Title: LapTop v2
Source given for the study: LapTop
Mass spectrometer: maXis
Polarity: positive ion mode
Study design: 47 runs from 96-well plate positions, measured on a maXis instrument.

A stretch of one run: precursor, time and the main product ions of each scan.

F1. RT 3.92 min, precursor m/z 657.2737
peak_mz | int
433.2211 | 5
348.1843 | 5
343.1001 | 8
339.1928 | 5
335.1849 | 9
281.1273 | 5
235.0977 | 6
233.0798 | 5
211.0750 | 6
184.0709 | 5
183.1145 | 6
182.0504 | 21
181.0491 | 100
179.0688 | 9
177.0533 | 5
175.0752 | 6
167.0718 | 5
159.0778 | 5
141.0887 | 5
140.0500 | 8
131.0856 | 11
107.0499 | 7

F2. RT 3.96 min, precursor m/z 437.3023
peak_mz | int
435.3173 | 14
435.2299 | 100
421.2211 | 12
419.2829 | 27
418.2388 | 17
377.2299 | 14
341.2139 | 13
335.1908 | 14
295.1472 | 14
293.1348 | 14
279.1603 | 16
263.1243 | 14
251.1440 | 14
235.1489 | 12
223.0905 | 21
210.1448 | 13
200.0384 | 13
195.0884 | 13
161.1049 | 17
155.0843 | 22
143.8874 | 12
133.1009 | 13

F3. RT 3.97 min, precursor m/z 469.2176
peak_mz | int
467.2762 | 53
467.2597 | 100
466.2939 | 24
409.2263 | 17
365.1576 | 26
351.1763 | 31
349.1324 | 28
293.1370 | 21
291.1275 | 17
286.0904 | 17
251.3048 | 18
249.1466 | 25
225.0715 | 18
209.1167 | 36
193.0688 | 17
159.0368 | 17
154.1224 | 19
146.9690 | 18
123.0488 | 28
108.0555 | 16
107.0470 | 16
105.0697 | 17

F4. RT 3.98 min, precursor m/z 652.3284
peak_mz | int
649.3629 | 17
391.1621 | 16
374.0702 | 15
361.1616 | 17
351.2073 | 17
349.1647 | 17
347.1869 | 16
337.1865 | 24
336.1909 | 18
335.1799 | 42
308.0884 | 15
265.1402 | 16
248.0792 | 17
221.1286 | 22
214.0894 | 19
207.0945 | 18
195.1088 | 25
185.1280 | 17
184.0723 | 100
181.0517 | 15
179.0742 | 19
167.0680 | 16

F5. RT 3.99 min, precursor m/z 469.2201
peak_mz | int
467.2632 | 100
466.2301 | 57
433.2494 | 52
351.1786 | 45
300.1264 | 45
281.1640 | 56
268.1702 | 49
254.1785 | 44
251.1248 | 99
246.1395 | 42
220.0929 | 73
207.0959 | 55
167.0666 | 49
150.1027 | 42
143.0466 | 45
137.0878 | 47
137.0616 | 43
121.0681 | 50
119.0848 | 62
111.0821 | 44
111.0443 | 44
109.0999 | 45

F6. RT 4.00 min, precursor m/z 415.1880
peak_mz | int
303.0910 | 21
286.0851 | 26
263.1250 | 49
245.1110 | 21
227.0984 | 18
223.0875 | 20
213.0519 | 19
193.0889 | 20
191.0692 | 23
173.1006 | 20
171.8100 | 18
167.0687 | 25
165.0212 | 31
163.0785 | 25
163.0357 | 34
161.0587 | 23
153.0535 | 43
151.0405 | 100
147.0458 | 29
125.0951 | 18
123.0441 | 56
117.0690 | 20

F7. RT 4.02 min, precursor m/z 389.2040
peak_mz | int
373.1948 | 47
294.0800 | 47
261.0566 | 63
249.1014 | 64
248.0796 | 55
247.0799 | 54
220.0857 | 47
217.1398 | 60
217.0815 | 79
214.0632 | 47
207.0705 | 78
191.0845 | 66
190.0721 | 79
167.0760 | 53
163.0740 | 58
151.0365 | 53
149.0200 | 100
145.0945 | 45
120.0898 | 47
119.0851 | 60
103.0531 | 72
93.0043 | 45

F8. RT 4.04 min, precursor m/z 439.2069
peak_mz | int
437.2876 | 100
436.2701 | 10
420.2799 | 9
419.2750 | 10
381.2077 | 8
335.1762 | 10
321.1699 | 10
275.0687 | 9
267.1614 | 9
251.1627 | 12
251.1283 | 8
243.0854 | 9
239.1606 | 8
239.1281 | 9
209.0829 | 10
195.1051 | 12
177.0972 | 10
144.0807 | 9
137.0553 | 12
120.0920 | 8
119.0200 | 8
107.0863 | 8

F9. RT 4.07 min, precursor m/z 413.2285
peak_mz | int
409.2568 | 68
247.1045 | 53
247.0795 | 62
210.9990 | 59
209.0842 | 54
191.0777 | 53
185.1138 | 100
184.0932 | 52
181.0492 | 71
173.1358 | 90
171.0810 | 73
165.0206 | 54
163.0803 | 79
162.0984 | 61
153.0922 | 81
153.0487 | 68
151.0733 | 91
151.0351 | 80
145.1020 | 54
133.1018 | 74
99.0405 | 81
92.0594 | 56

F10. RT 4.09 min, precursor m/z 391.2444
peak_mz | int
389.1924 | 97
375.2128 | 31
374.2135 | 28
373.2034 | 30
355.2440 | 33
355.2082 | 42
279.1149 | 29
277.1470 | 34
262.1185 | 100
245.1387 | 62
236.2143 | 28
232.1260 | 31
231.1399 | 35
227.1281 | 43
203.1268 | 34
171.1043 | 31
149.0237 | 28
125.0942 | 28
111.0799 | 32
107.0848 | 34
103.0503 | 40
97.0616 | 47

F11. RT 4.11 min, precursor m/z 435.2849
peak_mz | int
433.2623 | 57
433.2255 | 69
419.2730 | 47
418.2523 | 30
418.2260 | 30
417.2559 | 100
378.6843 | 24
377.2375 | 28
337.1925 | 26
335.1869 | 43
291.1932 | 26
284.1362 | 26
251.1593 | 34
251.1253 | 38
199.1355 | 25
186.0871 | 26
182.0509 | 28
170.0577 | 25
163.0365 | 56
151.0446 | 26
149.0811 | 24
147.0813 | 26

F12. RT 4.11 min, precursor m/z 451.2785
peak_mz | int
449.2479 | 53
448.2762 | 11
433.2512 | 12
415.2445 | 10
393.2167 | 19
378.2022 | 10
377.1938 | 10
375.2198 | 14
351.2170 | 9
351.1683 | 10
349.2006 | 19
336.1851 | 30
335.1818 | 100
333.1738 | 10
289.1595 | 11
251.1613 | 14
251.1244 | 11
237.1107 | 14
217.1404 | 13
184.1217 | 8
151.0735 | 11
133.0997 | 12

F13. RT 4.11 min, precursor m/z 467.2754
peak_mz | int
465.2687 | 33
447.2393 | 22
408.2275 | 16
390.2215 | 18
310.1898 | 18
309.1611 | 15
293.1386 | 32
265.1358 | 32
262.1179 | 20
261.1073 | 19
251.1241 | 100
237.0965 | 18
233.1136 | 25
225.0980 | 16
205.8914 | 15
189.0871 | 23
167.0682 | 23
159.1145 | 15
147.0847 | 16
142.0731 | 17
125.0957 | 14
82.9999 | 14

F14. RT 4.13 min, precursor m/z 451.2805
peak_mz | int
449.2509 | 50
434.2484 | 12
433.2542 | 34
393.2213 | 19
387.2224 | 13
378.2054 | 15
378.1932 | 12
377.1907 | 19
337.1871 | 13
336.1889 | 17
335.1810 | 100
331.2053 | 14
309.1633 | 26
305.1740 | 16
251.1289 | 26
233.1203 | 12
209.1229 | 12
195.1009 | 13
191.1046 | 19
179.1009 | 12
163.0697 | 13
151.0736 | 12

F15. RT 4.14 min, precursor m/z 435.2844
peak_mz | int
433.2566 | 80
433.2260 | 62
419.2698 | 64
417.2535 | 100
377.1993 | 44
339.0906 | 34
335.1826 | 83
333.1995 | 42
321.1655 | 67
317.1764 | 42
307.1957 | 50
296.9141 | 34
251.1230 | 74
181.0479 | 51
178.0725 | 35
167.0650 | 35
159.1197 | 37
137.0553 | 40
123.0553 | 38
107.0849 | 42
97.0715 | 43
47.0239 | 34

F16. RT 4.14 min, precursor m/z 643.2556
peak_mz | int
418.1549 | 18
417.1784 | 21
387.1497 | 18
360.1524 | 18
349.2018 | 17
339.1492 | 19
252.0747 | 17
233.0787 | 21
206.0833 | 17
192.0722 | 17
191.0723 | 61
181.0876 | 17
181.0482 | 65
173.0581 | 17
167.0709 | 100
163.0755 | 21
159.0821 | 19
151.0789 | 18
151.0419 | 17
149.0597 | 26
131.0487 | 18
103.0585 | 17

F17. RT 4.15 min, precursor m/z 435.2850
peak_mz | int
433.2533 | 100
433.2198 | 27
418.2586 | 26
417.2655 | 83
377.2242 | 18
377.1938 | 24
373.2286 | 33
347.2365 | 21
335.1826 | 25
333.2013 | 17
333.1589 | 22
319.1461 | 27
317.1681 | 23
290.1964 | 16
252.1221 | 23
251.1209 | 29
239.0686 | 17
211.1031 | 17
181.0488 | 19
167.0690 | 17
151.0740 | 23
119.0852 | 24

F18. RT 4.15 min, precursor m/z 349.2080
peak_mz | int
347.1853 | 100
273.1002 | 61
267.1151 | 60
256.1386 | 66
237.1262 | 82
235.0942 | 61
209.1660 | 61
207.1290 | 67
206.1859 | 57
196.0842 | 70
180.0923 | 67
177.1105 | 60
163.0595 | 66
161.0949 | 90
146.0953 | 59
145.0587 | 61
144.0569 | 60
131.0750 | 73
129.1592 | 61
123.0807 | 59
122.0592 | 62
105.0729 | 70

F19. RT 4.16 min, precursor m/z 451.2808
peak_mz | int
449.2525 | 83
433.2540 | 31
432.2362 | 12
405.2240 | 15
393.2218 | 23
391.2061 | 16
378.1834 | 13
377.2046 | 23
377.1788 | 13
337.1871 | 21
336.1853 | 37
336.1127 | 12
335.1837 | 100
309.1671 | 60
291.1572 | 29
251.1241 | 38
249.1188 | 13
243.1533 | 19
229.0536 | 12
171.0941 | 12
125.0936 | 17
107.0477 | 14

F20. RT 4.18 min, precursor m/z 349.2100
peak_mz | int
347.2217 | 44
347.1815 | 78
329.1807 | 47
251.1293 | 100
229.0879 | 42
222.1363 | 43
193.1169 | 41
193.0578 | 45
177.1475 | 50
176.1142 | 49
173.1002 | 52
167.1066 | 43
150.0881 | 41
149.0715 | 42
146.0976 | 49
128.0519 | 50
128.0272 | 46
117.0734 | 55
115.0523 | 50
93.0926 | 50
71.0267 | 43
52.9867 | 52

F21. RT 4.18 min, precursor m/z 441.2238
peak_mz | int
348.1029 | 24
334.3177 | 24
268.1203 | 26
267.1186 | 68
261.1095 | 100
245.1323 | 25
233.0770 | 24
231.1270 | 24
229.7433 | 27
211.0912 | 38
209.1142 | 24
202.1281 | 24
197.0799 | 48
179.0397 | 25
177.0549 | 25
164.1685 | 26
163.0569 | 28
149.1055 | 28
146.0399 | 24
127.0570 | 25
119.0902 | 24
99.0822 | 24

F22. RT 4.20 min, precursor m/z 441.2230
peak_mz | int
439.2333 | 48
317.2236 | 45
289.1123 | 27
267.1147 | 55
262.1053 | 30
261.1104 | 100
253.1080 | 33
227.0686 | 33
211.0916 | 55
205.1237 | 35
197.0733 | 28
184.0798 | 29
181.0811 | 28
168.0901 | 30
159.0971 | 27
156.0890 | 29
149.0667 | 30
143.0847 | 29
127.0772 | 30
119.0895 | 30
108.0887 | 27
102.1098 | 35

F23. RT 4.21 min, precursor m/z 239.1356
peak_mz | int
197.1186 | 8
177.0549 | 5
164.0773 | 4
163.0753 | 23
162.8996 | 4
162.0909 | 4
155.0769 | 4
147.0436 | 4
133.0000 | 5
129.8585 | 4
124.0844 | 4
117.0562 | 4
111.0675 | 3
106.0378 | 8
105.0336 | 100
94.0757 | 4
82.9221 | 4
67.0483 | 5
63.9694 | 4
62.0578 | 3
52.9056 | 4
48.9149 | 4

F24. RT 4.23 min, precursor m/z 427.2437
peak_mz | int
425.2512 | 47
365.2307 | 45
273.1472 | 57
262.2243 | 40
245.1369 | 71
227.1280 | 64
211.0932 | 56
211.0403 | 39
187.0785 | 40
183.1016 | 43
171.1108 | 46
166.1003 | 40
160.0641 | 42
151.0362 | 41
147.0439 | 48
136.0143 | 43
123.0807 | 52
109.0687 | 45
107.0491 | 41
105.0706 | 50
97.0983 | 60
95.0844 | 100

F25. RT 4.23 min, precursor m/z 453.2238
peak_mz | int
451.2682 | 100
451.2208 | 20
450.2427 | 20
433.2538 | 30
337.2290 | 12
336.1791 | 20
335.1874 | 23
309.1612 | 18
297.0373 | 12
283.0877 | 14
265.1120 | 29
260.1706 | 12
251.1282 | 31
233.1181 | 19
209.0795 | 18
207.1116 | 13
179.1070 | 14
173.0991 | 13
161.0973 | 13
151.0861 | 13
132.9930 | 13
58.9321 | 14

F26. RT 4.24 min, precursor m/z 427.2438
peak_mz | int
425.2445 | 44
425.2074 | 37
424.2771 | 34
261.1185 | 85
239.1214 | 36
227.1270 | 78
225.1756 | 36
221.0616 | 33
217.1449 | 36
211.0921 | 100
181.0542 | 40
171.0932 | 38
165.0359 | 33
144.9150 | 39
140.1055 | 36
124.0577 | 34
123.0806 | 44
119.0863 | 57
105.0693 | 52
97.0988 | 34
95.0848 | 45
63.0913 | 34

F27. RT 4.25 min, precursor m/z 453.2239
peak_mz | int
451.2656 | 100
433.2554 | 30
335.1795 | 18
265.1034 | 18
261.1103 | 18
261.0792 | 17
258.0420 | 14
251.1266 | 31
231.0230 | 15
225.0371 | 14
209.0756 | 25
204.0579 | 16
203.1386 | 15
196.0256 | 14
187.1112 | 15
176.0508 | 14
173.1367 | 14
171.1382 | 18
133.1001 | 18
123.0475 | 14
115.0061 | 14
107.0849 | 17

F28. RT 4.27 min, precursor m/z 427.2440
peak_mz | int
425.2385 | 100
424.3549 | 41
361.6521 | 40
338.1866 | 42
333.1732 | 49
245.1153 | 44
231.1470 | 50
227.1296 | 63
211.0904 | 92
206.1369 | 39
203.0309 | 40
184.0806 | 41
182.8461 | 40
181.0506 | 45
163.0366 | 39
162.0681 | 38
157.0693 | 40
153.0931 | 55
151.0373 | 50
129.0733 | 71
123.1005 | 39
98.0575 | 40

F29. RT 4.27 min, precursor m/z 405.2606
peak_mz | int
403.2094 | 22
388.2448 | 16
387.2372 | 34
369.2241 | 20
309.1575 | 23
246.1424 | 15
245.1376 | 100
243.0979 | 16
228.1328 | 15
227.1264 | 85
217.1425 | 88
215.0624 | 20
189.1141 | 14
172.1031 | 18
171.1020 | 90
153.0908 | 21
137.0553 | 16
125.0967 | 56
107.0836 | 30
105.0708 | 16
97.1012 | 27
92.0556 | 14

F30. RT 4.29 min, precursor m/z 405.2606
peak_mz | int
403.2113 | 28
389.2559 | 24
388.2385 | 24
387.2364 | 57
333.1532 | 23
292.1615 | 26
291.1563 | 55
255.1147 | 28
245.1378 | 62
227.1295 | 74
218.1486 | 30
217.1443 | 41
191.1725 | 23
179.1164 | 29
172.1064 | 31
171.1019 | 100
153.0960 | 25
125.0937 | 41
107.0834 | 44
107.0443 | 27
97.1023 | 50
97.0636 | 29

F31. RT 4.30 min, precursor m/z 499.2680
peak_mz | int
497.3402 | 8
497.2850 | 7
497.2340 | 15
443.3217 | 7
263.1226 | 14
262.1114 | 32
261.1104 | 100
227.1269 | 8
217.0413 | 7
214.0982 | 8
209.1198 | 8
181.0489 | 8
171.0784 | 9
167.1081 | 9
161.0934 | 7
157.1031 | 9
138.1096 | 7
131.0836 | 7
123.0785 | 8
119.0869 | 7
109.0616 | 13
93.0715 | 7

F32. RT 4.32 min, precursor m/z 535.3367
peak_mz | int
533.3054 | 100
518.3130 | 18
517.3046 | 22
477.2901 | 16
419.2361 | 24
393.2216 | 15
393.1826 | 14
379.2072 | 20
335.1879 | 15
335.1427 | 15
279.1587 | 22
268.1627 | 17
267.1533 | 15
263.1667 | 14
261.1095 | 14
249.1522 | 18
219.1764 | 14
208.0745 | 17
192.1361 | 16
167.0702 | 15
137.0553 | 21
121.0667 | 19

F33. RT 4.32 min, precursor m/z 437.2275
peak_mz | int
437.2245 | 31
435.2688 | 100
417.2221 | 16
386.7568 | 13
377.2365 | 16
375.1404 | 12
329.0987 | 12
226.1128 | 14
211.0655 | 12
210.1132 | 21
209.1170 | 14
209.0739 | 13
208.0687 | 14
205.1190 | 15
188.0727 | 13
181.0543 | 16
177.0503 | 16
171.1175 | 12
167.0629 | 16
151.0398 | 13
91.0566 | 13
80.9600 | 14

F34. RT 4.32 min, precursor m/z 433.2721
peak_mz | int
417.2244 | 55
416.2544 | 64
379.1955 | 44
347.2166 | 47
333.1678 | 89
308.2038 | 46
304.2056 | 46
293.1349 | 44
291.1150 | 55
278.1679 | 45
225.1011 | 47
219.1411 | 61
216.1458 | 44
181.0475 | 79
180.0851 | 100
137.0571 | 68
135.0521 | 48
133.0344 | 50
123.0256 | 50
119.0830 | 49
105.0668 | 63
45.9406 | 47

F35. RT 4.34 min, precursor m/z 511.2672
peak_mz | int
509.3106 | 100
509.2330 | 93
508.2944 | 50
449.2455 | 39
293.1714 | 40
275.1651 | 50
267.1511 | 34
259.0901 | 58
245.1578 | 31
230.1262 | 32
205.1232 | 56
194.9940 | 30
191.1054 | 29
159.0845 | 28
153.0552 | 29
150.0686 | 30
149.0956 | 47
148.0849 | 31
135.0790 | 28
125.0987 | 39
121.0981 | 31
109.0659 | 49

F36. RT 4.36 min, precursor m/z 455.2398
peak_mz | int
453.3260 | 11
453.2742 | 10
452.2706 | 9
437.2222 | 9
383.1671 | 12
283.0860 | 11
282.0517 | 14
268.1259 | 14
267.1197 | 90
246.1417 | 10
245.1384 | 57
227.1385 | 9
222.1154 | 9
212.1270 | 10
212.0979 | 14
211.0941 | 100
189.1086 | 9
171.1006 | 29
125.0959 | 26
107.0833 | 12
101.0635 | 14
95.0464 | 11

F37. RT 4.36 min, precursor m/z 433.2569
peak_mz | int
433.2513 | 16
431.2216 | 6
417.2319 | 4
415.2330 | 8
398.2194 | 4
397.2232 | 7
247.1442 | 4
246.1406 | 6
245.1377 | 100
228.1297 | 15
227.1273 | 98
189.1121 | 15
172.1046 | 5
171.1012 | 75
153.0896 | 6
126.1025 | 6
125.0960 | 26
117.0705 | 6
109.0655 | 6
107.0852 | 17
97.1001 | 19
91.0530 | 4

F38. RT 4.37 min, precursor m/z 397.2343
peak_mz | int
349.1758 | 18
335.1725 | 12
327.0858 | 17
245.1189 | 15
239.0837 | 16
229.0444 | 13
227.1303 | 12
221.1000 | 15
206.0541 | 13
205.0505 | 15
197.1268 | 19
175.1063 | 13
175.0388 | 100
171.1002 | 17
163.0365 | 26
156.0143 | 13
147.0435 | 32
138.1022 | 13
137.0957 | 12
135.0836 | 13
121.0978 | 12
94.0640 | 14

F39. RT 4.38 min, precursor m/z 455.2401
peak_mz | int
453.2751 | 17
285.0790 | 15
281.1432 | 13
268.1193 | 17
267.1184 | 100
251.0843 | 14
246.1630 | 13
245.1382 | 42
211.1304 | 22
211.0944 | 90
201.0580 | 14
179.0743 | 15
171.1022 | 42
159.0018 | 14
147.0430 | 20
139.1117 | 16
133.0688 | 15
125.0961 | 31
109.0679 | 22
107.0903 | 19
97.1010 | 22
90.0310 | 15

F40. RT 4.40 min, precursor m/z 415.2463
peak_mz | int
397.2173 | 22
331.2523 | 14
259.1614 | 15
227.1264 | 100
197.1270 | 15
192.0727 | 16
189.1160 | 20
188.0427 | 16
181.0463 | 27
171.2137 | 15
171.1012 | 66
167.0691 | 20
165.0273 | 16
163.0849 | 17
155.1091 | 20
125.0977 | 26
109.1041 | 14
109.0626 | 22
107.0843 | 23
105.0690 | 28
97.1021 | 21
79.1027 | 14

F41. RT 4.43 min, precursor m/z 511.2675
peak_mz | int
509.2922 | 42
509.2293 | 34
508.2992 | 23
421.2448 | 18
395.1992 | 16
330.0912 | 15
324.1547 | 23
323.1454 | 33
321.1811 | 15
293.1683 | 23
292.1508 | 15
268.1252 | 21
267.1199 | 100
261.1662 | 16
249.1153 | 24
245.1305 | 19
157.1091 | 18
125.0586 | 23
119.0865 | 16
109.0631 | 17
99.0436 | 15
86.8777 | 17

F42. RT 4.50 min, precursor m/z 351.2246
peak_mz | int
349.2025 | 100
340.1790 | 35
333.1981 | 40
328.3921 | 33
291.1853 | 50
281.1976 | 33
238.1531 | 32
224.0849 | 33
221.1209 | 38
217.0384 | 31
200.1455 | 31
189.0203 | 33
175.0733 | 32
173.1290 | 31
165.0922 | 30
153.0160 | 29
145.0228 | 31
139.1000 | 36
129.0756 | 44
125.0165 | 32
122.1119 | 30
107.0800 | 29

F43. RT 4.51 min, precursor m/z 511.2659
peak_mz | int
509.3013 | 100
509.2303 | 58
323.1531 | 67
310.0149 | 52
309.1367 | 51
297.1472 | 50
277.1715 | 52
270.0459 | 46
245.1361 | 50
227.1285 | 47
205.1247 | 63
197.1071 | 52
174.0644 | 46
171.0930 | 49
154.8962 | 46
137.0596 | 58
137.0228 | 46
124.0556 | 46
104.1081 | 47
97.8902 | 48
95.0852 | 51
91.0509 | 46

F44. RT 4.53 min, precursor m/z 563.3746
peak_mz | int
561.3399 | 100
560.3203 | 44
504.3113 | 23
489.2622 | 30
463.2695 | 34
449.2818 | 34
448.2736 | 22
447.2737 | 35
365.2276 | 23
363.2076 | 46
351.1754 | 32
333.1659 | 24
321.1760 | 25
307.1847 | 24
291.1564 | 32
289.1810 | 26
279.1529 | 30
251.1257 | 33
235.1215 | 27
233.1116 | 23
177.0840 | 25
149.0537 | 24

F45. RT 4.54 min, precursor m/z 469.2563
peak_mz | int
467.2237 | 100
281.1335 | 77
259.1554 | 64
245.1421 | 68
229.0564 | 53
225.1130 | 87
222.0916 | 54
211.1000 | 52
209.1158 | 83
206.9979 | 49
193.1516 | 54
173.0817 | 50
159.0829 | 66
155.0644 | 59
149.1029 | 54
139.1186 | 56
131.0859 | 92
130.0777 | 50
125.0942 | 77
117.9549 | 50
115.1383 | 49
105.0709 | 81

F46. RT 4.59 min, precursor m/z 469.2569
peak_mz | int
467.2875 | 61
467.2536 | 100
453.3495 | 47
290.2222 | 58
272.1543 | 47
271.0956 | 52
249.1427 | 81
247.1315 | 81
242.0694 | 47
201.1650 | 46
199.0861 | 72
177.0548 | 47
173.1165 | 49
161.0958 | 76
157.0942 | 53
153.0577 | 47
145.0993 | 75
133.0962 | 70
124.9964 | 48
114.0548 | 48
109.1006 | 51
61.0903 | 47

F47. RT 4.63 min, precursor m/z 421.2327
peak_mz | int
419.2400 | 100
404.2357 | 11
402.2391 | 11
377.2308 | 12
283.1316 | 10
266.1678 | 10
263.1043 | 12
253.0829 | 14
233.1205 | 18
233.0905 | 11
223.1808 | 11
217.0501 | 20
217.0296 | 10
195.0968 | 10
184.1256 | 10
178.1229 | 10
173.0976 | 10
162.9757 | 11
134.0755 | 10
127.0772 | 10
118.0847 | 12
102.0515 | 10

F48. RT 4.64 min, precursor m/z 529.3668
peak_mz | int
511.3215 | 100
509.3059 | 61
475.2711 | 56
457.2748 | 61
435.2311 | 58
377.2308 | 76
353.2419 | 61
349.2132 | 57
341.6807 | 57
277.2201 | 68
275.1303 | 59
269.0973 | 57
265.1339 | 62
187.1431 | 67
187.0596 | 59
181.1158 | 89
159.1163 | 56
153.0884 | 57
152.0434 | 58
135.0800 | 56
123.0829 | 56
109.1045 | 54

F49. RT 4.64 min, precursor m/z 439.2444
peak_mz | int
437.2473 | 63
436.2786 | 100
423.2988 | 30
419.2194 | 41
342.1220 | 25
316.7952 | 27
300.9747 | 29
269.1773 | 27
267.1209 | 33
218.0668 | 25
213.1275 | 25
211.0926 | 43
202.0857 | 25
188.0918 | 28
185.9977 | 28
149.1031 | 25
135.0536 | 27
132.0888 | 25
131.0905 | 30
111.0800 | 25
109.1045 | 27
107.0183 | 28

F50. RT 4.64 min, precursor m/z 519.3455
peak_mz | int
517.3033 | 100
501.3146 | 53
499.2802 | 25
475.2747 | 25
431.2692 | 36
405.2245 | 26
403.2029 | 29
363.2117 | 30
337.1817 | 33
335.1799 | 49
333.1681 | 26
310.1234 | 24
265.1398 | 24
227.1644 | 24
208.1072 | 36
185.0361 | 24
159.0770 | 25
157.0983 | 27
151.0789 | 30
149.0926 | 27
135.0836 | 28
108.0432 | 34

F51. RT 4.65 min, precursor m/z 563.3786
peak_mz | int
561.3391 | 100
507.3351 | 13
505.3225 | 19
463.2683 | 19
461.2520 | 15
447.2683 | 24
371.1519 | 29
364.2169 | 13
339.1175 | 13
295.1552 | 13
275.1625 | 20
221.1003 | 13
219.1021 | 18
217.0814 | 19
193.1177 | 13
181.0500 | 16
177.0543 | 29
170.1200 | 14
149.0621 | 14
131.0441 | 13
117.0733 | 14
117.0368 | 21

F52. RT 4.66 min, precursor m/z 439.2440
peak_mz | int
437.2664 | 62
436.2739 | 100
361.2701 | 38
311.0730 | 37
281.1173 | 40
257.1100 | 36
251.1287 | 40
236.0157 | 40
229.1443 | 36
213.0705 | 35
211.0983 | 46
183.1285 | 38
167.0937 | 35
159.0368 | 38
149.0568 | 38
137.1274 | 38
132.1002 | 35
131.1192 | 35
131.0850 | 60
120.0985 | 37
109.1031 | 40
105.0678 | 44

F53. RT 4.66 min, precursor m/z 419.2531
peak_mz | int
417.2594 | 53
417.2214 | 74
399.2254 | 41
375.2378 | 40
363.2394 | 41
361.2021 | 40
351.2039 | 41
349.2055 | 41
233.1155 | 58
229.1468 | 63
228.1304 | 54
227.1913 | 40
227.1306 | 100
221.1385 | 41
211.1028 | 39
171.1022 | 70
169.1900 | 45
161.1327 | 62
157.0967 | 41
143.0799 | 41
109.0993 | 53
97.0969 | 41

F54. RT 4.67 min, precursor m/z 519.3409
peak_mz | int
517.3630 | 20
517.2985 | 100
517.2813 | 85
503.3252 | 25
502.3193 | 23
501.3185 | 22
463.2602 | 24
461.2843 | 30
419.2424 | 27
373.1957 | 24
332.0706 | 18
305.1370 | 22
279.1403 | 19
251.1314 | 22
207.9567 | 19
205.1217 | 23
193.1213 | 24
189.0465 | 18
177.0892 | 18
170.0914 | 19
163.0789 | 25
56.9536 | 19

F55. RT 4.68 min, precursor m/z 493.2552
peak_mz | int
491.3028 | 31
491.2769 | 30
473.2573 | 20
417.2676 | 26
387.2183 | 21
333.1659 | 19
305.1336 | 56
287.1274 | 24
250.0737 | 19
249.1084 | 100
185.0892 | 22
164.1149 | 21
161.0981 | 22
159.1154 | 24
157.1018 | 28
152.0826 | 19
151.0725 | 26
149.0641 | 19
133.0994 | 23
123.0808 | 24
105.0698 | 19
86.0567 | 19

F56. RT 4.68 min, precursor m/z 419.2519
peak_mz | int
417.2592 | 100
417.2221 | 29
361.2324 | 35
359.2133 | 49
357.2860 | 30
303.1588 | 40
283.0044 | 30
277.1537 | 28
245.1397 | 29
227.1268 | 47
205.1160 | 27
183.0693 | 27
181.1265 | 29
175.0916 | 28
173.1001 | 27
172.1099 | 28
163.1464 | 28
151.1277 | 29
139.0764 | 27
125.0933 | 35
121.0987 | 27
105.0056 | 28

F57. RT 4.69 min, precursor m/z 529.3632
peak_mz | int
527.3134 | 100
527.2494 | 82
417.2383 | 53
357.1732 | 78
333.1650 | 75
306.1692 | 53
294.0665 | 52
287.1644 | 61
261.1066 | 70
247.1343 | 68
233.1192 | 52
217.1449 | 79
213.1071 | 55
169.0953 | 50
167.0905 | 55
163.0315 | 54
153.0996 | 53
149.1540 | 65
145.1042 | 52
126.1284 | 50
99.0425 | 93
50.0170 | 50

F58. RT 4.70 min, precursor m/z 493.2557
peak_mz | int
491.2968 | 72
447.2876 | 31
371.1415 | 24
316.1160 | 25
306.1397 | 30
305.1364 | 26
279.1585 | 29
249.1080 | 100
230.1504 | 24
228.0192 | 23
215.1777 | 25
207.0730 | 32
193.1180 | 37
171.0733 | 25
167.0912 | 24
143.0844 | 28
137.0981 | 39
128.0609 | 27
125.0988 | 55
107.0838 | 25
105.0680 | 34
97.0656 | 23

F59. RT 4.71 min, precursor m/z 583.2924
peak_mz | int
581.3596 | 100
580.3558 | 55
569.3040 | 39
525.2587 | 40
464.2690 | 51
438.2493 | 41
427.1796 | 38
422.2518 | 39
407.2408 | 39
378.2318 | 49
345.1609 | 50
337.1951 | 43
335.2187 | 42
323.1820 | 38
293.1125 | 37
233.1589 | 43
184.0733 | 51
168.1004 | 40
137.0600 | 75
135.0776 | 38
125.0972 | 43
123.0432 | 58

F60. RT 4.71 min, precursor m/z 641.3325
peak_mz | int
639.3246 | 100
639.2980 | 59
638.3898 | 38
567.7772 | 31
529.2491 | 34
451.2367 | 38
451.1915 | 34
438.2257 | 34
397.2255 | 41
388.1777 | 32
385.2175 | 32
333.2221 | 32
333.1588 | 41
307.1524 | 46
305.2122 | 40
209.1587 | 32
209.1151 | 33
198.1418 | 50
181.0837 | 35
171.0967 | 45
145.1027 | 45
97.0638 | 32

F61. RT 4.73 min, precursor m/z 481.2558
peak_mz | int
479.2972 | 81
479.2627 | 74
478.3065 | 50
277.1869 | 73
273.1723 | 55
257.1165 | 49
256.1350 | 66
248.2249 | 49
223.1281 | 58
211.1492 | 55
208.1461 | 49
205.1246 | 53
192.1884 | 54
182.1100 | 51
165.0896 | 64
163.0772 | 67
131.0919 | 52
121.1011 | 100
119.0851 | 63
119.0504 | 52
109.0999 | 51
91.0528 | 88

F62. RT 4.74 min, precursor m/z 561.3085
peak_mz | int
559.3224 | 67
559.2737 | 29
546.3208 | 31
505.3132 | 46
505.2538 | 35
503.2999 | 37
463.2648 | 51
447.2769 | 38
432.2814 | 28
420.2442 | 34
377.2298 | 32
353.2033 | 41
335.1811 | 42
259.1301 | 39
251.1252 | 31
249.1437 | 34
245.1460 | 30
227.1304 | 100
193.1214 | 37
171.1000 | 29
125.0937 | 51
123.0784 | 32

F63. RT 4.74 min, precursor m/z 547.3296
peak_mz | int
545.3422 | 100
545.2731 | 45
369.2207 | 59
363.2189 | 63
359.2059 | 41
349.1826 | 37
335.1847 | 70
333.1675 | 37
279.1570 | 43
245.1429 | 63
231.1228 | 38
227.1253 | 82
227.0595 | 42
217.1190 | 36
213.1152 | 34
207.0930 | 40
171.0979 | 64
157.0838 | 56
125.0968 | 63
125.0614 | 51
111.0791 | 37
107.0913 | 61
